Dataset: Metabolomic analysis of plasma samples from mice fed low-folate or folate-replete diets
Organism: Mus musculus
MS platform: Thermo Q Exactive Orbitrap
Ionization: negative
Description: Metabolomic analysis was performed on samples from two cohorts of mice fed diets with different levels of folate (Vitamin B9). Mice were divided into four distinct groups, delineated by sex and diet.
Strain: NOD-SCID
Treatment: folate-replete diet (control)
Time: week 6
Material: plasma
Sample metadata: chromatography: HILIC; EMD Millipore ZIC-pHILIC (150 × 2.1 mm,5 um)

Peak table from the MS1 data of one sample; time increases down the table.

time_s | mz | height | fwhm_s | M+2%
469 | 212.024 | 4.0e5 | 14 | -
469 | 966.911 | 8.2e4 | 18 | -
469 | 201.077 | 6.8e4 | 85 | -
469 | 330.997 | 6.1e4 | 15 | -
471 | 190.036 | 4.3e4 | 50 | -
471 | 88.041 | 4.3e4 | 37 | -
471 | 285.135 | 3.6e4 | 77 | -
472 | 324.073 | 1.9e5 | 19 | -
472 | 869.517 | 4.9e4 | 15 | -
473 | 203.835 | 3.7e5 | 112 | -
473 | 301.141 | 6.8e4 | 12 | -
473 | 187.867 | 4.5e4 | 108 | -
474 | 246.099 | 1.9e5 | 12 | -
474 | 341.173 | 1.0e5 | 12 | -
474 | 351.200 | 4.1e4 | 9 | -
474 | 363.155 | 3.7e4 | 8 | -
474 | 139.052 | 3.6e4 | 36 | -
475 | 219.052 | 2.0e5 | 12 | -
475 | 216.088 | 1.0e5 | 12 | -
475 | 159.078 | 5.9e4 | 13 | -
475 | 870.019 | 4.5e4 | 23 | -
475 | 326.063 | 3.5e4 | 11 | -
477 | 101.025 | 3.6e5 | 13 | -
477 | 222.099 | 2.1e5 | 12 | -
477 | 83.014 | 5.3e4 | 14 | -
477 | 245.044 | 3.6e4 | 15 | -
477 | 160.098 | 3.5e4 | 11 | -
478 | 141.017 | 6.1e4 | 11 | -
478 | 290.069 | 5.0e4 | 13 | -
478 | 327.160 | 4.4e4 | 11 | -
478 | 246.982 | 4.4e4 | 10 | -
478 | 411.091 | 3.7e4 | 79 | -
479 | 158.119 | 4.0e4 | 12 | -
480 | 216.099 | 2.8e5 | 14 | -
480 | 167.014 | 7.7e4 | 17 | -
480 | 283.069 | 4.3e4 | 14 | -
480 | 224.003 | 3.5e4 | 17 | -
480 | 330.048 | 3.5e4 | 27 | -
481 | 205.833 | 4.1e5 | 111 | -
481 | 416.081 | 6.1e4 | 14 | -
481 | 132.067 | 4.7e4 | 12 | -
481 | 116.960 | 4.2e4 | 122 | -
481 | 219.171 | 4.0e4 | 17 | -
481 | 259.076 | 3.6e4 | 10 | -
483 | 343.116 | 2.6e5 | 12 | -
483 | 225.089 | 1.0e5 | 17 | -
483 | 155.947 | 9.9e4 | 34 | -
483 | 134.973 | 6.3e4 | 30 | -
483 | 361.128 | 3.6e4 | 38 | -
483 | 429.153 | 3.4e4 | 30 | -
484 | 361.008 | 1.9e5 | 14 | -
484 | 100.986 | 9.2e4 | 374 | -
484 | 202.084 | 4.8e4 | 12 | -
484 | 206.031 | 4.6e4 | 34 | -
484 | 869.919 | 4.3e4 | 10 | -
484 | 299.069 | 4.2e4 | 10 | -
484 | 337.899 | 3.7e4 | 85 | -
485 | 313.068 | 1.2e5 | 12 | -
485 | 306.102 | 9.3e4 | 10 | -
485 | 438.986 | 3.7e4 | 17 | -
485 | 282.034 | 3.6e4 | 13 | -
485 | 94.983 | 3.5e4 | 17 | -
486 | 251.078 | 9.2e4 | 11 | -
486 | 298.914 | 8.9e4 | 37 | -
486 | 137.987 | 6.5e4 | 14 | -
486 | 367.107 | 3.7e4 | 8 | -
487 | 188.940 | 6.6e4 | 28 | -
487 | 264.097 | 5.3e4 | 13 | -
487 | 140.978 | 5.2e4 | 21 | -
487 | 305.082 | 4.0e4 | 10 | -
487 | 253.093 | 3.7e4 | 15 | -
488 | 301.105 | 2.5e5 | 11 | -
488 | 207.831 | 1.7e5 | 109 | -
488 | 194.940 | 8.0e4 | 31 | -
488 | 239.104 | 5.9e4 | 13 | -
488 | 320.896 | 5.6e4 | 30 | -
488 | 383.115 | 4.7e4 | 8 | -
488 | 220.083 | 4.5e4 | 11 | -
490 | 173.958 | 1.8e5 | 85 | -
490 | 156.944 | 7.1e4 | 31 | -
490 | 276.055 | 7.1e4 | 11 | -
490 | 114.020 | 7.1e4 | 18 | -
490 | 201.125 | 5.1e4 | 12 | -
490 | 259.921 | 4.9e4 | 92 | -
490 | 312.012 | 3.9e4 | 23 | -
490 | 470.010 | 3.4e4 | 28 | -
491 | 146.083 | 7.8e4 | 25 | -
491 | 358.881 | 6.2e4 | 32 | -
491 | 203.093 | 5.9e4 | 12 | -
491 | 228.932 | 5.8e4 | 20 | -
491 | 156.955 | 3.5e4 | 20 | -
491 | 206.950 | 3.3e4 | 17 | -
492 | 206.047 | 1.1e5 | 33 | -
492 | 122.968 | 6.7e4 | 34 | -
492 | 195.075 | 5.9e4 | 11 | -
492 | 342.120 | 4.6e4 | 14 | -
492 | 347.060 | 3.8e4 | 9 | -
493 | 102.056 | 2.0e5 | 13 | -
493 | 338.005 | 1.9e5 | 8 | -
493 | 174.955 | 1.1e5 | 58 | -
